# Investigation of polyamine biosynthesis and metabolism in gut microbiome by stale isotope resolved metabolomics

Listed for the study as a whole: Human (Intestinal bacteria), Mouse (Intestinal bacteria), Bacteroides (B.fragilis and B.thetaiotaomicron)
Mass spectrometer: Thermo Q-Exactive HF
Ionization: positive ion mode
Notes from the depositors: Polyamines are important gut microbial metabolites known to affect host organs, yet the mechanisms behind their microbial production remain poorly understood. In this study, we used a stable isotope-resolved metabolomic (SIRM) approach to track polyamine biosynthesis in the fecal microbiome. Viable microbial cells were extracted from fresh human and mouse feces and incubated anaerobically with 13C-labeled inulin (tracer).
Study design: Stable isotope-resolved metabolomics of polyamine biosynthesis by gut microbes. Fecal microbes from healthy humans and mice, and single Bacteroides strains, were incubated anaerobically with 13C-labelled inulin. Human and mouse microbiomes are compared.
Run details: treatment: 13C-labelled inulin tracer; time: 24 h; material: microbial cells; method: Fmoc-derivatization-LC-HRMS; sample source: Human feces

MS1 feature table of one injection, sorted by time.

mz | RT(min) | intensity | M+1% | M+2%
141.958 | 0.57 | 2.7e6 | 3 | -
112.967 | 0.57 | 1.6e6 | - | -
114.956 | 0.57 | 1.1e6 | - | -
138.980 | 0.57 | 9.3e5 | - | -
161.969 | 0.57 | 8.6e5 | - | -
133.975 | 0.57 | 7.7e5 | - | -
154.967 | 0.57 | 7.3e5 | - | -
139.988 | 0.57 | 7.2e5 | - | -
182.962 | 0.57 | 6.8e5 | - | -
125.964 | 0.57 | 6.5e5 | - | -
130.008 | 0.57 | 1.7e6 | - | -
130.966 | 0.57 | 1.3e6 | - | -
106.992 | 0.57 | 1.3e6 | - | -
200.972 | 0.57 | 6.6e5 | - | -
114.091 | 0.58 | 2.4e6 | - | -
225.060 | 0.58 | 6.1e5 | - | -
176.013 | 0.58 | 5.3e5 | - | -
91.039 | 0.58 | 2.1e6 | 4 | -
300.060 | 0.58 | 1.0e6 | - | -
224.063 | 0.58 | 7.9e5 | - | -
107.086 | 0.58 | 6.4e5 | - | -
225.043 | 0.58 | 6.1e5 | - | -
103.076 | 0.58 | 5.4e5 | - | -
135.117 | 0.59 | 1.7e6 | 13 | -
136.021 | 0.59 | 1.5e6 | - | -
205.086 | 0.59 | 1.3e6 | - | -
121.101 | 0.59 | 1.2e6 | - | -
83.086 | 0.59 | 1.0e6 | - | -
391.284 | 0.59 | 9.6e5 | - | -
298.081 | 0.59 | 9.5e5 | - | -
271.263 | 0.59 | 6.4e5 | 22 | -
105.053 | 0.59 | 5.9e5 | - | -
137.060 | 0.59 | 5.4e5 | - | -
373.097 | 0.59 | 5.0e5 | - | -
143.143 | 0.60 | 1.1e6 | - | -
97.102 | 0.60 | 9.4e5 | 9 | -
280.162 | 0.60 | 5.7e5 | - | -
102.128 | 0.60 | 5.1e5 | - | -
101.096 | 0.60 | 2.1e6 | 7 | -
75.027 | 0.60 | 5.6e5 | - | -
301.058 | 0.61 | 7.3e5 | - | -
81.070 | 0.61 | 3.1e6 | - | -
279.159 | 0.61 | 3.0e6 | - | -
371.101 | 0.61 | 2.8e6 | 28 | -
136.021 | 0.61 | 1.9e6 | - | -
121.065 | 0.61 | 1.1e6 | - | -
214.089 | 0.61 | 1.1e6 | 13 | 6
355.069 | 0.61 | 5.7e5 | - | -
116.053 | 0.62 | 2.9e6 | 6 | 4
114.092 | 0.62 | 2.4e6 | 8 | -
143.143 | 0.62 | 1.1e6 | 14 | -
87.081 | 0.62 | 1.0e6 | 7 | -
95.086 | 0.62 | 8.7e5 | - | -
111.117 | 0.62 | 7.2e5 | 10 | -
123.044 | 0.62 | 6.7e5 | 9 | -
127.112 | 0.62 | 1.2e6 | 10 | -
120.024 | 0.62 | 7.4e5 | - | -
100.084 | 0.62 | 6.9e5 | - | -
130.123 | 0.62 | 6.8e5 | 13 | -
145.122 | 0.62 | 6.6e5 | 10 | 11
81.070 | 0.63 | 3.1e6 | - | -
121.065 | 0.63 | 1.2e6 | 9 | -
97.065 | 0.63 | 8.3e5 | 7 | -
113.096 | 0.63 | 7.7e5 | - | -
159.065 | 0.63 | 6.6e5 | - | -
149.977 | 0.63 | 6.4e5 | 8 | 33
111.081 | 0.63 | 5.9e5 | - | -
148.977 | 0.63 | 5.8e5 | - | -
97.029 | 0.63 | 5.7e5 | - | -
115.075 | 0.63 | 5.5e5 | - | -
117.091 | 0.63 | 5.0e5 | - | -
115.112 | 0.64 | 1.8e6 | - | -
85.065 | 0.64 | 1.4e6 | 6 | -
129.127 | 0.64 | 1.3e6 | 11 | 7
109.101 | 0.64 | 8.4e5 | - | -
136.021 | 0.64 | 2.1e6 | 8 | -
137.132 | 0.64 | 1.0e6 | - | -
102.092 | 0.64 | 7.3e5 | 8 | -
123.117 | 0.64 | 6.6e5 | - | -
179.085 | 0.64 | 5.4e5 | - | -
139.112 | 0.65 | 2.1e6 | 11 | -
87.045 | 0.65 | 1.1e6 | - | -
149.045 | 0.65 | 7.9e5 | - | -
143.107 | 0.65 | 6.3e5 | - | -
135.080 | 0.65 | 6.1e5 | - | -
88.076 | 0.65 | 5.6e5 | - | -
131.162 | 0.65 | 2.6e6 | 4 | -
135.117 | 0.65 | 1.6e6 | - | -
125.096 | 0.65 | 5.3e5 | - | -
80.050 | 0.66 | 1.6e6 | 7 | -
149.096 | 0.66 | 6.1e5 | - | -
211.984 | 0.66 | 5.2e5 | - | -
101.096 | 0.66 | 1.6e6 | - | -
100.011 | 0.66 | 7.8e5 | - | -
102.128 | 0.66 | 6.8e5 | - | -
181.065 | 0.66 | 6.8e5 | 18 | -
99.513 | 0.66 | 5.7e5 | - | -
84.960 | 0.68 | 1.5e6 | - | -
125.986 | 0.68 | 1.5e6 | - | -
220.934 | 0.69 | 2.1e6 | - | -
356.909 | 0.70 | 1.3e6 | 8 | -
152.947 | 0.70 | 5.8e5 | - | -
104.050 | 0.70 | 2.2e6 | - | -
424.896 | 0.70 | 1.6e6 | 8 | -
492.884 | 0.70 | 9.8e5 | 10 | -
560.871 | 0.70 | 7.6e5 | - | -
832.820 | 0.70 | 5.4e5 | 20 | -
157.083 | 0.71 | 7.1e5 | - | -
764.832 | 0.71 | 5.8e5 | - | -
696.845 | 0.72 | 6.6e5 | - | -
167.104 | 0.72 | 1.3e6 | - | -
628.858 | 0.72 | 6.9e5 | - | -
113.057 | 0.73 | 1.5e6 | - | -
185.115 | 0.73 | 1.2e6 | - | -
169.083 | 0.73 | 5.1e5 | - | -
141.088 | 0.74 | 2.2e6 | - | -
283.224 | 0.74 | 2.1e6 | 20 | -
297.240 | 0.75 | 2.7e6 | - | -
193.131 | 0.75 | 2.3e6 | - | -
302.144 | 0.75 | 1.8e6 | - | -
321.043 | 0.75 | 1.7e6 | - | -
78.095 | 0.75 | 1.1e6 | - | -
341.266 | 0.75 | 6.9e5 | - | -
91.987 | 0.75 | 6.2e5 | - | -
193.120 | 0.75 | 5.9e5 | - | -
136.073 | 0.76 | 1.0e6 | - | -
156.071 | 0.76 | 6.3e5 | - | -
952.149 | 0.76 | 5.2e5 | - | -
78.095 | 0.77 | 1.2e6 | - | -
737.858 | 0.77 | 9.1e5 | - | -
669.871 | 0.77 | 5.7e5 | - | -
873.332 | 0.78 | 1.7e6 | - | -
805.345 | 0.78 | 1.6e6 | 50 | -
703.364 | 0.78 | 1.6e6 | - | -
907.326 | 0.78 | 1.6e6 | - | -
93.203 | 0.78 | 1.0e6 | - | -
236.071 | 0.78 | 1.0e6 | - | -
908.828 | 0.78 | 9.1e5 | - | -
100.757 | 0.78 | 7.4e5 | - | -
240.966 | 0.78 | 6.3e5 | - | -
242.925 | 0.79 | 2.3e6 | - | -
737.358 | 0.79 | 1.7e6 | - | -
975.313 | 0.79 | 1.4e6 | 127 | -
636.880 | 0.79 | 1.3e6 | 11 | -
273.167 | 0.79 | 6.8e5 | - | -
91.986 | 0.79 | 6.6e5 | - | -
635.377 | 0.79 | 6.1e5 | - | -
104.071 | 0.79 | 2.9e6 | - | -
364.930 | 0.79 | 1.4e6 | - | -
85.649 | 0.79 | 1.1e6 | - | -
568.892 | 0.80 | 1.4e6 | - | -
600.881 | 0.80 | 1.2e6 | - | -
669.371 | 0.80 | 1.1e6 | - | -
873.833 | 0.80 | 9.1e5 | - | -
91.987 | 0.80 | 8.1e5 | - | -
378.899 | 0.80 | 6.7e5 | - | -
907.827 | 0.80 | 2.6e6 | - | -
839.339 | 0.80 | 2.1e6 | 160 | -
771.351 | 0.80 | 1.7e6 | - | -
413.266 | 0.80 | 1.4e6 | - | -
500.905 | 0.80 | 1.3e6 | - | -
237.146 | 0.80 | 7.7e5 | - | -
298.243 | 0.80 | 5.1e5 | - | -
446.887 | 0.81 | 7.7e5 | - | -
144.063 | 0.81 | 5.2e5 | - | -
96.042 | 0.81 | 5.2e5 | - | -
394.083 | 0.81 | 1.4e6 | - | -
226.961 | 0.81 | 1.1e6 | - | -
158.971 | 0.81 | 5.3e5 | - | -
104.107 | 0.82 | 1.4e6 | - | -
941.319 | 0.82 | 1.3e6 | - | -
395.079 | 0.82 | 9.7e5 | - | -
997.474 | 0.82 | 5.4e5 | - | -
239.198 | 0.83 | 5.7e5 | - | -
139.073 | 0.83 | 5.3e5 | - | -
146.117 | 0.83 | 1.0e6 | - | -
175.109 | 0.83 | 8.3e5 | - | -
161.093 | 0.83 | 5.4e5 | - | -
83.061 | 0.84 | 2.2e6 | 4 | -
140.068 | 0.84 | 1.4e6 | - | -
107.049 | 0.84 | 1.0e6 | - | -
150.112 | 0.84 | 7.8e5 | - | -
241.068 | 0.84 | 1.8e6 | 14 | -
216.120 | 0.84 | 1.0e6 | - | -
126.053 | 0.84 | 8.9e5 | - | -
172.094 | 0.85 | 1.7e6 | - | -
215.125 | 0.85 | 6.7e5 | - | -
205.068 | 0.85 | 3.1e6 | 6 | -
118.086 | 0.86 | 2.8e6 | 7 | -
447.904 | 0.86 | 5.7e5 | - | -
194.139 | 0.86 | 5.7e5 | - | -
365.105 | 0.87 | 2.6e6 | 14 | -
214.105 | 0.87 | 1.4e6 | 12 | -
243.941 | 0.87 | 9.3e5 | - | -
192.123 | 0.87 | 8.8e5 | - | -
158.044 | 0.87 | 8.3e5 | 14 | -
743.889 | 0.87 | 8.1e5 | - | -
811.876 | 0.87 | 6.4e5 | - | -
879.864 | 0.87 | 6.2e5 | - | -
144.102 | 0.87 | 5.3e5 | - | -
335.965 | 0.87 | 1.9e6 | 11 | -
403.952 | 0.87 | 1.4e6 | 9 | -
471.940 | 0.87 | 1.2e6 | 14 | -
607.914 | 0.87 | 1.0e6 | - | -
539.927 | 0.87 | 1.0e6 | - | -
675.902 | 0.87 | 8.1e5 | - | -
216.922 | 0.87 | 7.4e5 | - | -
174.039 | 0.87 | 6.9e5 | - | -
107.967 | 0.87 | 5.2e5 | - | -
245.996 | 0.88 | 7.8e5 | - | -
189.073 | 0.88 | 6.9e5 | - | -
199.990 | 0.88 | 2.2e6 | - | -
499.935 | 0.89 | 1.5e6 | 13 | -
152.057 | 0.89 | 8.8e5 | - | -
174.014 | 0.89 | 6.2e5 | - | -
635.909 | 0.89 | 5.8e5 | - | -
431.947 | 0.89 | 1.7e6 | - | -
162.014 | 0.89 | 9.6e5 | - | -
567.922 | 0.89 | 7.4e5 | - | -
363.960 | 0.90 | 1.4e6 | 10 | -
257.100 | 0.90 | 8.6e5 | - | -
336.999 | 0.90 | 6.3e5 | - | -
136.021 | 0.91 | 2.1e6 | - | -
81.070 | 0.91 | 1.9e6 | - | -
102.128 | 0.91 | 1.9e6 | - | -
116.053 | 0.91 | 1.4e6 | 7 | -
500.969 | 0.91 | 8.5e5 | 16 | -
568.956 | 0.91 | 6.2e5 | - | -
333.028 | 0.91 | 5.0e5 | - | -
131.163 | 0.91 | 3.1e6 | - | -
432.981 | 0.91 | 1.8e6 | - | -
114.092 | 0.91 | 1.8e6 | - | -
569.990 | 0.91 | 1.1e6 | 10 | -
502.003 | 0.91 | 6.6e5 | - | -
637.977 | 0.91 | 5.1e5 | - | -
159.991 | 0.92 | 1.0e6 | - | -
315.017 | 0.92 | 3.1e6 | 9 | -
158.154 | 0.92 | 1.1e6 | - | -
452.026 | 0.93 | 1.9e6 | 14 | -
706.998 | 0.93 | 1.1e6 | 23 | -
589.035 | 0.93 | 1.0e6 | 19 | -
844.007 | 0.93 | 1.0e6 | - | -
155.043 | 0.93 | 5.0e5 | - | -
116.053 | 0.93 | 1.7e6 | - | -
101.096 | 0.93 | 1.4e6 | - | -
159.991 | 0.93 | 1.2e6 | - | -
227.024 | 0.93 | 7.6e5 | - | -
162.002 | 0.94 | 9.7e5 | - | -
123.044 | 0.95 | 5.3e5 | - | -
235.119 | 0.95 | 2.5e6 | 11 | -
140.032 | 0.95 | 1.2e6 | - | -
204.008 | 0.95 | 1.1e6 | - | -
79.022 | 0.95 | 6.8e5 | - | -
114.091 | 0.96 | 2.0e6 | - | -
175.972 | 0.96 | 1.5e6 | 7 | 9
130.050 | 0.96 | 1.4e6 | - | -
656.001 | 0.96 | 9.1e5 | 22 | -
132.102 | 0.96 | 5.7e5 | - | -
628.982 | 0.96 | 5.5e5 | 22 | 43
412.033 | 0.96 | 2.8e6 | 14 | -
208.118 | 0.96 | 1.4e6 | 12 | -
518.993 | 0.96 | 9.1e5 | 14 | -
199.029 | 0.96 | 7.5e5 | - | -
160.995 | 0.96 | 6.5e5 | - | -
113.096 | 0.96 | 5.9e5 | - | -
299.022 | 0.96 | 5.7e5 | - | -
121.065 | 0.96 | 5.6e5 | - | -
149.977 | 0.96 | 5.5e5 | - | -
793.010 | 0.96 | 5.3e5 | - | -
81.070 | 0.97 | 2.1e6 | - | -
159.028 | 0.97 | 8.5e5 | - | -
228.990 | 0.97 | 6.0e5 | - | -
109.101 | 0.97 | 6.0e5 | - | -
275.025 | 0.97 | 1.7e6 | - | -
121.065 | 0.98 | 5.3e5 | - | -
206.102 | 0.99 | 7.7e5 | - | -
100.040 | 0.99 | 6.1e5 | - | -
116.071 | 0.99 | 5.2e5 | - | -
137.046 | 0.99 | 2.8e6 | 9 | -
114.092 | 1.00 | 2.2e6 | - | -
143.143 | 1.01 | 9.0e5 | - | -
159.992 | 1.01 | 8.4e5 | - | -
129.056 | 1.01 | 5.1e5 | - | -
131.162 | 1.01 | 2.8e6 | - | -
139.112 | 1.01 | 1.8e6 | - | -
128.072 | 1.01 | 1.4e6 | 17 | -
846.045 | 1.01 | 7.2e5 | - | -
81.071 | 1.02 | 2.1e6 | - | -
116.053 | 1.02 | 1.8e6 | - | -
160.003 | 1.02 | 8.8e5 | - | -
97.065 | 1.02 | 5.1e5 | - | -
127.069 | 1.03 | 5.5e5 | - | -
129.127 | 1.03 | 9.4e5 | - | -
81.070 | 1.04 | 2.3e6 | - | -
150.058 | 1.04 | 7.1e5 | - | -
136.021 | 1.04 | 2.3e6 | 2 | 13
845.041 | 1.04 | 2.1e6 | - | -
159.992 | 1.04 | 1.1e6 | - | -
127.112 | 1.04 | 8.1e5 | - | -
296.045 | 1.04 | 5.8e5 | - | -
301.983 | 1.05 | 2.5e6 | - | -
392.027 | 1.05 | 1.9e6 | 16 | -
210.980 | 1.05 | 1.5e6 | - | -
324.999 | 1.05 | 1.1e6 | - | -
460.015 | 1.05 | 6.6e5 | - | -
694.998 | 1.05 | 5.2e5 | 28 | -
80.050 | 1.06 | 1.4e6 | - | -
398.999 | 1.06 | 5.4e5 | - | -
370.046 | 1.06 | 1.2e6 | - | -
91.039 | 1.07 | 1.8e6 | - | -
283.972 | 1.07 | 1.6e6 | 9 | -
420.981 | 1.07 | 1.9e6 | - | -
558.993 | 1.07 | 7.4e5 | 20 | -
225.060 | 1.07 | 6.5e5 | - | -
135.117 | 1.08 | 1.5e6 | - | -
121.065 | 1.09 | 5.4e5 | - | -
267.058 | 1.10 | 5.9e5 | - | -
275.127 | 1.10 | 5.6e5 | 30 | -
274.124 | 1.10 | 1.5e6 | - | -
113.035 | 1.10 | 1.1e6 | - | -
212.053 | 1.10 | 5.4e5 | 17 | -
255.977 | 1.10 | 5.0e5 | - | -
272.117 | 1.11 | 1.6e6 | - | -
271.114 | 1.11 | 1.2e6 | - | -
227.982 | 1.11 | 5.4e5 | - | -
84.045 | 1.11 | 5.2e5 | - | -
136.076 | 1.11 | 1.3e6 | 9 | -
165.054 | 1.11 | 1.1e6 | 12 | -
226.020 | 1.11 | 9.2e5 | - | -
123.044 | 1.11 | 9.0e5 | - | -
83.086 | 1.11 | 8.5e5 | - | -
97.102 | 1.11 | 7.4e5 | - | -
261.144 | 1.11 | 6.9e5 | - | -
311.022 | 1.11 | 5.0e5 | - | -
168.015 | 1.12 | 1.4e6 | 12 | 9
234.133 | 1.12 | 8.9e5 | 16 | -
152.057 | 1.12 | 8.2e5 | - | -
150.988 | 1.12 | 7.7e5 | 7 | -
214.059 | 1.12 | 5.8e5 | - | -
185.092 | 1.12 | 2.0e6 | - | -
186.185 | 1.12 | 9.2e5 | - | -
290.086 | 1.13 | 1.6e6 | 17 | 7
203.139 | 1.13 | 9.4e5 | 14 | -
215.139 | 1.14 | 2.4e6 | 10 | -
234.085 | 1.14 | 1.4e6 | 10 | -
199.108 | 1.14 | 1.1e6 | 11 | -
273.131 | 1.14 | 7.8e5 | - | -
590.016 | 1.14 | 6.7e5 | 19 | -
212.103 | 1.14 | 6.6e5 | - | -
252.109 | 1.14 | 5.1e5 | - | -
251.150 | 1.14 | 2.2e6 | 12 | -
189.123 | 1.14 | 1.2e6 | - | -
296.099 | 1.14 | 7.0e5 | 22 | -
130.123 | 1.14 | 6.6e5 | - | -
246.206 | 1.14 | 5.8e5 | - | -
199.180 | 1.14 | 5.7e5 | - | -
145.122 | 1.14 | 5.5e5 | - | -
149.045 | 1.15 | 6.8e5 | - | -
87.045 | 1.15 | 2.3e6 | 5 | -
281.051 | 1.15 | 1.3e6 | - | -
122.096 | 1.15 | 6.5e5 | - | -
114.092 | 1.16 | 2.3e6 | - | -
251.069 | 1.16 | 1.1e6 | 11 | -
298.081 | 1.16 | 8.0e5 | 10 | -
192.024 | 1.16 | 6.9e5 | - | -
301.058 | 1.16 | 6.6e5 | - | -
173.078 | 1.16 | 6.4e5 | - | -
111.117 | 1.16 | 6.1e5 | - | -
339.077 | 1.16 | 5.5e5 | - | -
155.081 | 1.17 | 2.8e6 | 7 | -
121.101 | 1.17 | 1.1e6 | - | -
86.061 | 1.18 | 2.3e6 | 5 | -
80.050 | 1.18 | 1.3e6 | - | -
162.998 | 1.18 | 1.0e6 | - | -
243.183 | 1.18 | 8.2e5 | - | -
250.128 | 1.18 | 1.6e6 | 12 | -
217.154 | 1.18 | 1.2e6 | 14 | -
187.058 | 1.18 | 5.7e5 | - | -
267.077 | 1.19 | 2.4e6 | 11 | 5
114.092 | 1.19 | 2.3e6 | - | -
189.112 | 1.20 | 6.2e5 | - | -
97.065 | 1.20 | 5.3e5 | - | -
277.127 | 1.20 | 2.3e6 | 13 | -
104.071 | 1.20 | 1.2e6 | - | -
302.196 | 1.20 | 7.9e5 | 16 | -
238.118 | 1.20 | 6.6e5 | - | -
80.050 | 1.22 | 1.4e6 | - | -
130.123 | 1.22 | 5.9e5 | - | -
128.951 | 1.22 | 1.1e6 | - | -
95.086 | 1.22 | 6.9e5 | - | -
130.966 | 1.22 | 6.7e5 | - | -
114.092 | 1.23 | 2.2e6 | - | -
101.096 | 1.23 | 1.6e6 | - | -
104.071 | 1.24 | 2.3e6 | 5 | -
130.008 | 1.24 | 8.2e5 | - | -
115.050 | 1.24 | 1.9e6 | - | -
102.128 | 1.25 | 1.0e6 | - | -
137.060 | 1.25 | 5.9e5 | - | -
100.040 | 1.26 | 2.2e6 | 5 | -
181.097 | 1.26 | 6.4e5 | - | -
